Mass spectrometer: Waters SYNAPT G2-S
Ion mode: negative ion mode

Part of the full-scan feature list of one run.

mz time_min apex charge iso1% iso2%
153.092 3.55 5.5e3 - - -
167.035 3.55 3.6e3 - - -
379.103 3.55 2.9e3 - - -
385.148 3.55 2.9e3 - - -
164.072 3.55 2.5e3 - - -
445.181 3.55 2.5e3 - - -
385.185 3.55 2.2e3 - - -
191.071 3.55 2.1e3 - - -
391.103 3.61 1.7e4 - - -
269.150 3.61 9.5e3 - - -
413.085 3.61 7.7e3 - - -
459.090 3.61 3.8e3 - - -
245.139 3.61 2.8e3 - - -
131.037 3.61 1.6e3 - - -
313.092 3.69 1.4e4 1 18 -
273.007 3.69 7.8e3 - - -
335.074 3.69 7.7e3 - - -
243.123 3.69 6.8e3 - - -
207.064 3.69 5.8e3 - - -
387.201 3.69 3.4e3 - - -
383.097 3.69 3.1e3 - - -
141.092 3.69 2.7e3 - - -
265.105 3.69 2.6e3 - - -
203.072 3.69 1.8e3 - - -
367.102 3.75 1.4e4 - - -
193.050 3.75 1.1e4 1 14 -
495.223 3.75 4.6e3 - - -
447.223 3.75 2.9e3 - - -
333.064 3.75 2.4e3 - - -
459.149 3.83 3.3e4 1 21 -
325.092 3.83 2.4e4 - - -
481.131 3.83 1.3e4 1 21 -
245.093 3.83 1.1e4 - - -
385.168 3.83 9.5e3 - - -
393.080 3.83 8.3e3 - - -
144.046 3.83 7.1e3 - - -
283.118 3.83 4.2e3 - - -
222.974 3.83 2.3e3 - - -
549.121 3.83 1.9e3 - - -
159.103 3.83 1.7e3 - - -
